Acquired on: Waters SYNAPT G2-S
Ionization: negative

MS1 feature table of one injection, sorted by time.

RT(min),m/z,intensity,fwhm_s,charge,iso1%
2.05,375.087,1.3e3,4,-,-
2.05,607.133,1.2e3,7,-,-
2.05,431.155,1.1e3,7,-,-
2.05,219.123,1.1e3,6,-,-
2.05,147.030,8.9e2,11,-,-
2.05,325.140,5.8e2,8,-,-
2.07,365.145,2.9e3,5,-,-
2.07,148.041,2.7e3,7,-,-
2.07,356.097,2.6e3,6,-,-
2.07,307.086,1.9e3,3,-,-
2.07,228.088,1.5e3,8,-,-
2.07,209.044,1.1e3,8,-,-
2.07,103.003,8.9e2,15,-,-
2.08,497.076,4.3e3,4,-,-
2.08,149.060,3.9e3,4,-,-
2.08,229.017,3.4e3,6,-,-
2.08,195.065,3.1e3,4,-,-
2.08,256.976,3.1e3,4,-,-
2.08,216.087,3.0e3,4,-,-
2.08,387.129,2.9e3,6,1,24
2.08,253.071,2.2e3,6,-,-
2.08,289.001,1.6e3,7,-,-
2.08,290.034,1.3e3,8,-,-
2.08,290.070,9.9e2,5,-,-
2.08,159.030,9.7e2,9,-,-
2.08,211.061,9.2e2,9,-,-
2.08,295.011,5.8e2,6,-,-
2.08,262.074,3.2e2,10,-,-
2.10,292.085,3.7e3,5,-,-
2.10,191.034,2.8e3,3,-,-
2.10,249.098,2.3e3,8,-,-
2.10,332.080,2.0e3,5,-,-
2.10,511.054,1.6e3,5,-,-
2.10,637.105,7.3e2,5,-,-
2.10,291.055,6.2e2,11,-,-
2.10,425.107,4.9e2,12,-,-
2.10,147.046,4.5e2,9,-,-
2.12,131.071,4.2e3,4,-,-
2.12,383.098,3.9e3,3,-,-
2.12,327.072,1.7e3,7,-,-
2.12,415.088,1.7e3,5,-,-
2.12,413.146,1.7e3,11,-,-
2.12,565.158,1.3e3,5,-,-
2.12,515.086,1.1e3,4,-,-
2.12,526.039,8.5e2,8,1,54
2.12,479.119,6.4e2,8,-,-
2.12,131.035,5.8e2,6,-,-
2.12,342.167,4.4e2,4,-,-
2.13,654.109,3.4e3,4,-,-
2.13,435.129,3.2e3,7,-,-
2.13,214.108,2.6e3,9,-,-
2.13,189.113,2.3e3,6,-,-
2.13,172.097,1.6e3,5,-,-
2.13,211.026,1.1e3,6,-,-
2.13,260.024,1.1e3,5,-,-
2.13,169.014,1.1e3,5,-,-
2.13,345.117,1.0e3,7,-,-
2.13,108.021,9.9e2,5,-,-
2.13,152.011,7.7e2,11,-,-
2.13,401.145,7.6e2,8,-,-
2.13,373.114,6.9e2,6,-,-
2.13,434.116,6.4e2,5,-,-
2.13,349.150,6.2e2,9,-,-
2.13,192.981,6.2e2,8,-,-
2.13,433.171,5.0e2,35,-,-
2.15,176.002,2.7e3,3,-,-
2.15,315.018,2.7e3,4,-,-
2.15,271.082,2.6e3,3,-,-
2.15,395.029,2.6e3,5,-,-
2.15,161.044,2.3e3,4,-,-
2.15,274.986,2.1e3,4,-,-
2.15,317.033,1.8e3,10,-,-
2.15,259.119,1.5e3,6,-,-
2.15,587.109,1.1e3,5,-,-
2.15,351.165,9.9e2,8,-,-
2.17,491.032,4.4e3,4,-,-
2.17,266.994,4.1e3,6,-,-
2.17,324.969,3.9e3,4,-,-
2.17,255.088,2.6e3,4,-,-
2.17,377.145,1.9e3,11,-,-
2.17,405.213,1.9e3,4,-,-
2.17,123.045,1.5e3,5,-,-
2.17,282.968,1.4e3,6,-,-
2.19,415.161,3.5e3,6,-,-
2.19,357.119,3.5e3,5,-,-
2.19,775.339,3.2e3,3,-,-
2.19,178.087,3.2e3,4,-,-
2.19,385.114,2.5e3,5,-,-
2.19,269.045,2.0e3,5,-,-
2.19,137.060,1.7e3,6,-,-
2.19,340.094,1.4e3,9,-,-
2.19,303.018,1.3e3,7,-,-
2.19,287.150,1.2e3,12,-,-
2.19,248.989,8.9e2,11,-,-
2.19,161.024,7.4e2,15,-,-
2.19,245.460,7.2e2,6,-,-
2.19,240.981,7.0e2,9,-,-
2.19,498.999,3.7e2,6,-,-
2.20,188.092,4.3e3,5,-,-
2.20,279.000,3.5e3,6,-,-
2.20,116.035,2.9e3,5,-,-
2.20,181.050,2.9e3,6,-,-
2.20,317.125,2.6e3,7,-,-
2.20,344.146,2.4e3,5,-,-
2.20,125.024,2.0e3,8,-,-
2.20,320.117,1.7e3,7,-,-
2.20,371.099,1.3e3,6,-,-
2.20,228.124,1.2e3,5,-,-
2.20,367.104,9.5e2,10,-,-
2.20,612.103,6.7e2,5,-,-
2.20,289.166,6.2e2,7,-,-
2.20,201.023,5.4e2,7,-,-
2.20,304.085,4.8e2,17,-,-
2.23,363.166,3.4e3,6,-,-
2.23,480.005,2.4e3,5,-,-
2.23,270.007,1.2e3,13,-,-
2.23,563.141,8.8e2,4,-,-
2.23,630.189,5.2e2,8,-,-
2.23,304.050,4.3e2,9,-,-
2.25,352.097,3.7e3,3,-,-
2.25,327.109,3.6e3,5,1,16
2.25,462.969,2.2e3,3,-,-
2.25,403.162,1.6e3,7,-,-
2.25,465.989,1.2e3,5,-,-
2.25,636.151,1.2e3,5,-,-
2.25,614.195,9.5e2,5,-,-
2.25,212.435,4.0e2,4,-,-
2.27,612.176,4.4e3,5,-,-
2.27,124.040,1.9e3,7,-,-
2.27,261.125,1.4e3,7,-,-
2.27,212.382,6.2e2,6,-,-
2.27,628.167,6.1e2,6,-,-
2.27,229.119,4.7e2,7,-,-
2.28,335.134,1.2e3,6,-,-
2.28,239.057,1.1e3,6,-,-
2.28,469.081,1.1e3,3,-,-
2.28,187.007,9.4e2,14,-,-
2.28,225.123,9.1e2,3,-,-
2.28,383.098,7.8e2,4,-,-
2.28,300.054,7.0e2,7,-,-
2.28,289.003,7.0e2,7,-,-
2.28,658.088,6.6e2,6,-,-
2.28,489.126,6.3e2,12,-,-
2.28,382.058,5.9e2,11,-,-
2.28,256.975,4.8e2,8,-,-
2.28,226.018,4.4e2,5,-,-
2.30,167.035,4.0e3,4,-,-
2.30,254.103,3.5e3,3,-,-
2.30,211.061,1.9e3,4,-,-
2.30,378.159,1.7e3,6,-,-
2.30,207.066,1.4e3,5,-,-
2.30,639.231,1.1e3,5,-,-
2.30,157.014,6.2e2,9,-,-
2.30,212.450,6.2e2,7,-,-
2.32,831.272,2.8e3,4,-,-
2.32,248.096,2.5e3,6,-,-
2.32,318.102,1.5e3,4,-,-
2.32,355.138,1.5e3,5,-,-
2.32,281.113,1.2e3,3,-,-
2.32,197.045,1.1e3,3,-,-
2.32,595.168,8.4e2,10,-,-
2.33,417.176,3.3e3,14,1,23
2.33,152.035,6.1e2,12,-,-
2.35,405.213,3.0e3,5,1,22
2.35,289.039,3.0e3,9,-,-
2.35,281.101,2.3e3,3,-,-
2.35,153.019,2.2e3,4,-,-
2.35,461.073,2.2e3,5,-,-
2.35,376.145,1.9e3,5,-,-
2.35,297.062,1.9e3,9,-,-
2.35,201.113,1.3e3,4,-,-
2.35,383.139,1.1e3,5,-,-
2.35,121.029,1.0e3,6,-,-
2.35,581.154,9.6e2,8,-,-
2.35,369.117,8.1e2,8,-,-
2.35,321.145,7.5e2,8,-,-
2.35,260.114,7.1e2,10,-,-
2.35,443.193,6.9e2,18,-,-
2.35,353.033,6.2e2,13,-,-
2.35,227.093,3.0e2,10,-,-
2.37,352.144,2.6e3,5,-,-
2.37,190.051,2.3e3,5,-,-
2.37,370.115,2.3e3,4,-,-
2.37,290.106,2.0e3,7,-,-
2.37,331.140,1.7e3,5,-,-
2.37,181.014,1.4e3,5,-,-
2.37,147.045,1.1e3,11,-,-
2.37,375.166,9.3e2,6,-,-
2.37,329.123,8.8e2,4,-,-
2.37,274.076,7.4e2,13,-,-
2.37,307.086,7.2e2,7,-,-
2.37,379.162,5.9e2,19,-,-
2.37,229.018,5.9e2,5,-,-
2.37,233.992,5.6e2,8,-,-
2.37,292.121,5.1e2,5,-,-
2.39,164.071,4.0e3,9,1,11
2.39,261.043,2.9e3,5,-,-
2.39,419.192,2.3e3,5,-,-
2.39,523.182,2.0e3,5,-,-
2.39,169.087,2.0e3,4,-,-
